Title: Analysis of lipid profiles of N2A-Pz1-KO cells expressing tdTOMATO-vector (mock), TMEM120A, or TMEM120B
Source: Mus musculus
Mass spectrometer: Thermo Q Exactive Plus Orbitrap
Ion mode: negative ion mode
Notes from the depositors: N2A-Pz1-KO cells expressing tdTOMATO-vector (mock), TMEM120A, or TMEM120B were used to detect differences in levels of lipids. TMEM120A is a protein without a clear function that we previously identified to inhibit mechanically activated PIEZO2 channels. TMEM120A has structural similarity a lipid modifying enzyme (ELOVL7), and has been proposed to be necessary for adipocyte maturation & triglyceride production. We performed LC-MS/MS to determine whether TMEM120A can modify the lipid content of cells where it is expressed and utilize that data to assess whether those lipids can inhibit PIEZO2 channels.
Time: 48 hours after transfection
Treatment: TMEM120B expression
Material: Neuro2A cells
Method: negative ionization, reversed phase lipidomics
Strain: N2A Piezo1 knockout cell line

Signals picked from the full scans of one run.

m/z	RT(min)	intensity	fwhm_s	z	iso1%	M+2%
894.6261	13.95	9.9e5	12	-	-	-
918.3040	13.98	3.8e7	11	1	35	-
583.5417	13.98	4.1e6	10	1	41	8
921.2784	13.98	2.8e6	11	1	37	7
896.2563	13.98	2.5e6	10	1	36	-
871.6294	13.98	1.8e6	13	-	-	-
858.6257	13.98	1.0e6	16	-	-	-
981.3245	13.98	7.8e5	11	1	29	-
820.6092	13.98	5.4e6	11	1	47	14
726.5457	13.98	2.5e6	13	1	48	-
880.6675	13.98	1.6e6	11	1	55	17
848.5457	13.98	4.0e5	10	-	-	-
830.6293	13.99	8.1e6	13	1	48	13
702.5454	14.01	1.0e7	10	1	47	11
367.3579	14.02	1.6e7	10	1	28	4
854.6308	14.02	7.7e5	15	-	-	-
756.5576	14.05	4.2e5	15	-	-	-
846.6262	14.05	3.8e7	13	1	52	-
539.5152	14.05	1.4e6	11	-	-	-
849.6353	14.05	1.2e6	14	-	-	-
718.5413	14.05	5.5e5	10	1	39	12
928.6278	14.06	9.2e5	16	-	-	-
855.6346	14.06	4.0e5	16	-	-	-
843.6634	14.07	7.3e5	13	1	57	19
848.6326	14.08	5.7e6	13	-	-	-
624.5573	14.08	2.8e6	11	1	40	-
393.3736	14.08	2.2e6	11	1	31	-
776.5622	14.09	1.2e6	11	1	53	-
906.6828	14.09	5.0e5	13	-	-	-
540.5186	14.09	4.5e5	11	1	41	-
768.5574	14.11	6.4e6	13	1	53	14
846.3433	14.11	1.4e6	12	1	41	8
849.6020	14.11	4.3e5	18	1	52	-
1018.2982	14.12	2.3e6	12	1	39	-
869.6783	14.12	7.3e5	13	-	-	-
449.4362	14.12	5.2e5	12	-	-	-
744.5554	14.13	2.2e7	12	1	45	11
752.5624	14.13	4.3e6	12	1	47	12
437.4362	14.13	4.6e5	17	-	-	-
819.6329	14.13	4.1e5	18	-	-	-
728.5609	14.14	4.1e6	15	1	47	-
599.4890	14.14	5.0e5	11	-	-	-
451.4518	14.16	1.0e6	13	-	-	-
908.6410	14.16	5.0e5	16	1	52	-
818.6296	14.17	8.1e5	20	-	-	-
929.6313	14.17	5.3e5	15	-	-	-
896.6414	14.17	5.0e5	16	1	54	-
730.5665	14.17	4.5e5	13	-	-	-
870.6814	14.17	4.1e5	15	-	-	-
873.6448	14.18	5.6e6	16	-	-	-
822.5804	14.18	3.9e5	16	-	-	-
794.5728	14.19	2.8e6	13	1	50	14
650.5727	14.19	9.6e5	11	1	45	-
779.5812	14.20	5.4e5	13	-	-	-
826.5596	14.20	4.7e5	13	-	-	-
872.6414	14.21	1.0e7	16	-	-	-
625.5050	14.24	1.3e6	11	1	43	-
778.5777	14.24	1.1e6	13	-	-	-
860.6418	14.24	7.5e5	15	1	47	16
856.6470	14.24	5.6e5	15	1	61	-
806.6301	14.25	7.9e6	12	1	49	13
770.5732	14.25	4.3e6	13	1	48	13
381.3736	14.25	1.3e6	10	1	27	-
898.6570	14.25	7.2e5	14	-	-	-
899.6603	14.29	4.3e5	16	-	-	-
832.6451	14.30	1.7e7	13	1	54	14
623.5734	14.30	1.4e6	11	-	-	-
465.4675	14.30	4.0e5	18	-	-	-
651.5204	14.32	1.2e6	12	1	43	12
845.6788	14.33	2.3e6	13	1	52	-
754.5785	14.33	1.9e6	13	1	46	-
624.5768	14.33	5.6e5	12	-	-	-
914.6490	14.35	6.9e5	15	1	56	-
842.6762	14.36	5.0e5	12	1	47	17
730.5764	14.37	9.5e6	13	1	48	11
646.5644	14.37	6.9e5	10	1	44	12
796.5888	14.38	8.7e5	12	1	54	16
701.5374	14.39	7.4e5	12	-	-	-
567.5470	14.40	4.6e5	11	-	-	-
858.6628	14.41	1.8e6	15	1	53	15
780.5936	14.41	6.3e5	13	-	-	-
871.6941	14.43	4.4e6	15	1	54	-
652.5884	14.43	2.9e6	11	1	47	-
687.5794	14.43	1.2e6	16	1	44	-
868.6916	14.43	4.7e5	11	-	-	-
572.4320	14.43	4.6e5	10	1	39	-
874.6572	14.44	7.0e6	13	1	53	16
655.5629	14.44	6.0e5	12	1	34	14
395.3893	14.46	5.6e6	10	1	29	4
677.5378	14.47	6.4e5	13	1	42	14
900.6725	14.48	3.0e6	13	1	58	-
496.4369	14.48	2.4e6	11	1	30	5
756.5941	14.48	2.2e6	13	1	46	11
772.5889	14.48	1.6e6	12	-	-	-
421.4050	14.48	1.3e6	11	-	-	-
540.4630	14.49	7.2e5	10	1	34	11
627.5207	14.50	2.2e6	10	1	40	9
773.5921	14.50	7.3e5	13	-	-	-
638.5729	14.51	6.1e5	13	-	-	-
678.6056	14.52	2.3e6	11	1	44	12
798.6042	14.52	9.9e5	12	1	52	16
859.6945	14.52	5.8e5	13	1	50	-
681.5802	14.52	5.7e5	11	-	-	-
727.5738	14.52	5.0e5	15	-	-	-
522.4525	14.53	4.5e5	15	1	35	-
713.5948	14.55	5.6e5	12	-	-	-
629.4919	14.55	4.0e5	11	-	-	-
653.5361	14.56	5.4e6	11	1	42	10
704.6209	14.56	2.5e6	11	1	52	15
491.4832	14.56	5.2e5	12	-	-	-
479.4832	14.56	5.0e5	13	1	36	-
697.5441	14.56	4.4e5	10	1	47	-
926.6877	14.56	4.0e5	13	1	57	-
707.5955	14.58	5.5e5	10	1	45	-
493.4987	14.59	1.1e6	12	1	38	7
835.6646	14.61	1.1e6	12	-	-	-
679.5534	14.62	4.5e6	11	1	45	12
860.6785	14.63	3.7e6	13	1	56	-
703.5529	14.63	3.3e6	10	1	48	-
732.5933	14.63	4.7e5	12	-	-	-
758.6094	14.64	4.1e6	12	-	-	-
870.7072	14.64	1.4e6	11	1	44	11
692.6212	14.64	6.5e5	15	-	-	-
651.6045	14.65	4.6e5	10	1	43	-
873.7097	14.66	4.4e6	13	1	54	-
1027.6041	14.66	8.1e5	11	1	56	17
759.6128	14.67	2.0e6	11	1	27	7
595.5781	14.68	6.4e6	11	1	39	8
784.6249	14.68	7.8e5	12	-	-	-
875.7161	14.68	7.4e5	12	-	-	-
886.6935	14.68	4.9e5	13	1	64	-
877.6753	14.68	4.3e5	12	1	30	-
529.4622	14.74	7.7e6	11	1	38	7
680.6214	14.74	5.2e6	11	1	46	12
715.6102	14.74	1.4e6	15	1	47	15
656.5753	14.74	5.9e5	10	1	50	33
785.6282	14.74	4.0e5	12	-	-	-
902.6882	14.75	3.4e6	14	1	55	-
928.7034	14.75	2.0e6	15	-	-	-
683.5958	14.75	1.4e6	11	1	29	9
800.6196	14.75	9.9e5	12	-	-	-
524.4682	14.76	2.0e6	12	1	39	6
568.4947	14.76	7.6e5	10	-	-	-
666.6040	14.76	6.6e5	20	1	44	10
929.7068	14.78	1.2e6	14	-	-	-
801.6230	14.78	4.9e5	13	-	-	-
826.6348	14.78	4.6e5	15	1	52	-
706.6366	14.79	1.1e7	11	1	49	12
655.5518	14.79	2.3e6	11	1	48	10
705.5689	14.79	1.9e6	11	-	-	-
423.4206	14.79	1.4e6	10	-	-	-
682.5924	14.79	1.2e6	10	-	-	-
768.6537	14.79	5.6e5	10	1	50	-
709.6110	14.80	2.1e6	10	1	44	12
449.4363	14.81	1.5e6	10	1	36	-
706.5725	14.81	9.5e5	12	-	-	-
424.4240	14.81	4.5e5	10	-	-	-
527.4466	14.82	2.0e6	12	1	38	-
850.6367	14.82	8.4e5	12	1	56	-
681.5691	14.84	5.0e6	10	1	48	11
699.4803	14.84	4.1e5	17	2	80	-
694.6369	14.86	1.2e6	13	-	-	-
1072.6355	14.86	5.5e5	11	-	-	-
955.6434	14.87	8.9e5	11	-	-	-
1058.6094	14.87	7.1e5	11	1	55	-
695.6405	14.88	5.5e5	13	1	27	-
863.6977	14.88	4.8e5	13	-	-	-
1071.6321	14.89	9.7e5	10	-	-	-
535.5455	14.89	8.7e5	12	1	38	-
956.6465	14.89	4.7e5	10	-	-	-
1055.6349	14.90	3.4e6	11	1	58	-
888.7093	14.90	1.1e6	13	1	55	-
786.6405	14.90	1.0e6	12	1	52	18
707.5845	14.91	2.3e6	11	1	51	12
594.5830	14.93	1.0e6	10	-	-	-
862.6944	14.93	9.3e5	14	-	-	-
626.5841	14.94	1.4e6	11	-	-	-
623.6099	14.95	3.1e7	11	1	43	9
609.5946	14.96	5.0e5	10	-	-	-
685.6267	14.97	7.8e5	11	1	52	-
627.5875	14.97	6.3e5	10	1	20	-
599.5650	14.97	4.9e5	11	-	-	-
904.7042	14.98	1.1e6	14	1	58	15
708.6522	14.99	1.2e7	11	1	49	13
770.6695	14.99	5.7e5	11	1	61	17
650.6091	15.00	3.6e6	11	1	46	10
711.6266	15.00	2.0e6	12	1	61	17
684.6082	15.00	1.2e6	11	1	44	30
828.6504	15.00	9.6e5	13	1	58	14
930.7190	15.01	3.8e6	14	1	61	18
684.5881	15.03	5.6e5	11	-	-	-
676.6265	15.04	1.2e6	10	1	50	12
956.7369	15.04	8.1e5	15	1	62	-
713.4949	15.06	4.2e5	18	-	-	-
683.5848	15.07	1.2e6	10	-	-	-
477.4676	15.08	3.3e6	10	1	34	6
709.6000	15.08	1.4e6	10	1	50	12
451.4520	15.11	5.7e5	10	1	33	-
577.5930	15.20	6.7e5	13	1	41	10
678.6423	15.22	2.8e6	10	1	45	12
